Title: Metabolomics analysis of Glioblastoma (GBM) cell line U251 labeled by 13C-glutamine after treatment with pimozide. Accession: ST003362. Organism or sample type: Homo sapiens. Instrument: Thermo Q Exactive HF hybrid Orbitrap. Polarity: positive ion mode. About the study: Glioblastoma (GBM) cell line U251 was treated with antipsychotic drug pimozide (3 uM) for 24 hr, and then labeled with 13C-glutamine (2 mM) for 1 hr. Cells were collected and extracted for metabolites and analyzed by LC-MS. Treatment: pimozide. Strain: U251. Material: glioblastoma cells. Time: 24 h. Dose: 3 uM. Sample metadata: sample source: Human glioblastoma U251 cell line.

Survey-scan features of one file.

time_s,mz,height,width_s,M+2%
435,324.065,8.5e5,2,-
435,165.987,6.4e5,3,-
435,428.049,2.1e5,2,-
435,414.033,1.9e5,2,-
435,346.046,7.4e5,2,-
435,319.048,3.5e5,2,-
435,341.030,2.8e5,2,-
435,265.028,1.7e5,3,-
436,131.053,3.7e5,3,-
436,364.069,2.4e5,2,-
436,359.167,1.9e5,7,-
436,253.104,1.8e5,36,-
436,154.074,2.9e5,3,-
436,173.052,3.8e5,3,-
436,157.048,3.8e5,3,-
436,344.093,1.3e6,2,5
436,217.016,1.3e6,3,-
436,415.056,1.3e6,3,-
436,234.997,1.2e6,3,-
436,133.060,1.1e6,3,-
436,410.039,1.1e6,3,-
436,196.037,1.1e6,3,-
436,102.055,9.2e5,3,-
436,207.998,8.3e5,3,-
436,170.032,8.0e5,3,-
436,354.997,7.0e5,4,-
436,369.085,5.7e5,2,-
436,562.108,5.3e5,2,-
436,345.151,4.9e5,6,-
436,373.124,4.8e5,7,-
436,229.980,4.7e5,3,-
436,176.040,4.7e5,4,-
436,497.060,4.7e5,3,-
436,218.019,4.6e5,3,-
436,134.063,4.6e5,2,-
436,567.125,4.3e5,2,-
436,483.044,4.2e5,3,-
436,492.043,4.2e5,3,-
436,478.026,3.9e5,3,-
436,589.107,3.8e5,2,-
436,606.073,3.6e5,2,-
436,316.999,3.5e5,3,-
436,296.065,3.3e5,4,-
436,250.081,3.3e5,5,-
436,378.011,3.2e5,4,-
436,357.151,2.9e5,4,-
436,419.163,2.9e5,7,-
436,405.022,2.7e5,3,-
436,415.194,2.7e5,4,-
436,579.068,2.6e5,2,-
436,180.014,2.4e5,3,-
436,557.091,2.4e5,1,-
436,311.145,2.4e5,36,-
436,336.250,2.1e5,6,-
436,565.045,2.0e5,3,-
436,279.043,1.9e5,3,-
436,297.967,1.8e5,2,-
436,386.050,1.8e5,2,-
436,601.057,1.8e5,1,-
436,493.203,1.7e5,2,-
436,84.044,1.0e6,3,-
436,363.996,6.3e5,4,-
436,361.058,5.9e5,2,-
436,329.156,5.0e5,16,-
436,391.067,4.3e5,2,-
436,584.091,4.1e5,2,-
436,86.051,3.5e5,3,-
436,302.984,3.4e5,4,-
436,299.019,3.4e5,4,-
436,285.003,3.3e5,3,-
436,283.114,3.2e5,7,-
436,611.087,3.0e5,2,-
436,285.130,2.7e5,12,-
436,347.103,2.5e5,2,-
436,339.076,2.5e5,2,-
436,385.183,2.4e5,14,-
436,267.120,2.3e5,37,-
436,104.061,2.1e5,3,-
436,413.049,2.1e5,3,-
436,422.984,2.1e5,4,-
436,560.028,2.0e5,3,-
436,387.064,2.0e5,1,-
436,419.190,2.0e5,3,-
436,179.030,1.9e5,2,-
436,509.198,1.8e5,2,-
436,431.164,1.8e5,5,-
436,211.008,1.7e5,2,-
436,199.045,2.9e5,3,-
436,375.141,2.4e5,9,-
436,187.191,2.0e5,29,-
436,132.056,2.0e5,2,-
436,382.049,1.7e5,1,-
437,218.186,4.4e5,22,-
437,477.230,1.7e5,4,-
437,465.031,3.1e5,4,-
437,533.019,3.1e5,5,-
437,447.161,2.9e5,4,-
437,431.983,2.9e5,5,-
437,513.986,2.1e5,4,-
437,451.016,8.1e5,4,-
